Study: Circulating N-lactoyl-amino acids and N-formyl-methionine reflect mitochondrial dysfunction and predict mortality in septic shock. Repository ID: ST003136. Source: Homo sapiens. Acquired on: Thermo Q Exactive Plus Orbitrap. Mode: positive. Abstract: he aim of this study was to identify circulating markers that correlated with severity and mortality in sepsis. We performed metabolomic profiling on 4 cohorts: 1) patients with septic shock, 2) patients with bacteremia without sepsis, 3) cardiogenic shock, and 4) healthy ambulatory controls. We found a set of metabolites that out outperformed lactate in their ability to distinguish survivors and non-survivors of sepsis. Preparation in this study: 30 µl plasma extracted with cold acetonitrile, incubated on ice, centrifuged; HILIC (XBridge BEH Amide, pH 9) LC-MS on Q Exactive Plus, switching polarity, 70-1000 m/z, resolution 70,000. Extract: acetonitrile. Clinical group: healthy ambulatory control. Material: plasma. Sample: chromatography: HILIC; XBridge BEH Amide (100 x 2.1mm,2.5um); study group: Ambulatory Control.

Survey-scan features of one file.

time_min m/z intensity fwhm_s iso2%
5.89 566.974 3.2e5 5 -
5.89 839.982 2.4e5 6 -
5.89 880.984 2.4e5 6 -
5.89 564.994 2.4e5 8 -
5.89 360.946 2.3e5 30 -
5.89 554.999 2.2e5 31 -
5.89 688.959 2.1e5 13 -
5.89 171.076 1.8e5 5 -
5.91 377.028 7.3e5 6 -
5.91 359.091 6.9e5 5 -
5.91 687.103 6.1e5 5 -
5.91 871.026 5.5e5 7 -
5.91 253.015 5.3e5 6 -
5.91 716.978 4.9e5 5 -
5.91 929.067 4.8e5 6 -
5.91 734.017 4.8e5 5 -
5.91 816.020 4.4e5 5 -
5.91 552.971 3.7e5 7 -
5.91 488.009 3.4e5 8 -
5.91 269.141 3.1e5 20 -
5.91 511.970 3.0e5 7 -
5.91 910.004 2.9e5 6 -
5.91 400.990 2.6e5 5 -
5.91 745.623 2.1e5 33 -
5.91 829.002 1.8e5 10 -
5.93 269.146 3.7e5 29 -
5.93 868.994 2.5e5 9 -
5.95 110.071 5.1e5 8 -
5.95 446.049 3.8e5 7 -
5.97 399.033 8.6e5 6 -
5.97 282.043 8.5e5 10 -
5.97 340.991 7.6e5 6 -
5.97 396.023 7.2e5 6 -
5.97 364.047 6.9e5 10 -
5.97 560.029 6.5e5 6 -
5.97 563.038 6.4e5 5 -
5.97 645.041 3.4e5 7 -
5.97 669.003 3.3e5 6 -
5.97 528.053 3.2e5 10 -
5.97 610.055 3.2e5 8 -
5.97 961.466 2.9e5 16 -
5.97 504.997 2.9e5 5 -
5.97 587.000 2.7e5 5 -
5.97 304.026 2.7e5 8 -
5.97 727.043 2.7e5 6 -
5.97 459.948 1.8e5 21 -
5.99 155.043 8.8e5 8 -
5.99 106.050 7.8e5 7 -
5.99 481.036 7.5e5 5 -
5.99 478.025 6.6e5 6 -
5.99 257.009 5.6e5 6 -
5.99 337.981 5.5e5 6 -
5.99 422.994 5.1e5 5 -
5.99 423.034 5.1e5 3 -
5.99 419.983 3.7e5 5 -
5.99 272.006 3.3e5 34 -
5.99 642.031 2.9e5 7 -
5.99 152.020 2.3e5 7 -
5.99 724.034 2.1e5 6 -
5.99 83.060 1.7e5 10 -
6.01 296.066 8.0e5 6 -
6.01 341.031 7.4e5 8 -
6.01 133.061 7.1e5 8 -
6.01 259.028 6.9e5 8 -
6.01 444.098 3.2e5 6 -
6.01 526.101 2.8e5 5 -
6.01 587.039 2.7e5 6 -
6.02 168.099 9.4e5 6 -
6.02 250.102 5.4e5 6 -
6.02 109.026 3.6e5 5 -
6.02 75.444 3.3e5 14 -
6.02 187.009 3.1e5 30 -
6.02 739.417 2.6e5 16 -
6.02 505.036 2.5e5 6 -
6.02 199.006 2.2e5 6 -
6.02 128.962 2.0e5 17 -
6.02 80.948 1.7e5 24 -
6.02 944.425 1.2e5 5 -
6.02 100.076 1.2e5 13 -
6.04 261.046 9.4e5 5 -
6.04 217.082 8.5e5 6 -
6.04 239.064 6.8e5 6 -
6.04 251.952 4.0e5 31 -
6.06 482.906 1.9e5 20 -
6.08 253.999 7.9e5 7 -
6.08 460.015 4.7e5 5 -
6.08 401.973 4.4e5 6 -
6.08 483.976 3.3e5 5 -
6.08 624.021 2.4e5 7 -
6.08 353.093 2.1e5 6 -
6.08 729.985 1.5e5 7 -
6.08 721.876 1.4e5 7 -
6.10 159.076 8.7e5 6 -
6.10 378.062 7.1e5 8 -
6.10 378.012 6.4e5 6 -
6.10 296.059 5.2e5 8 -
6.10 466.076 5.1e5 6 -
6.10 630.082 4.2e5 7 -
6.10 331.111 3.9e5 6 -
6.10 356.913 3.7e5 16 -
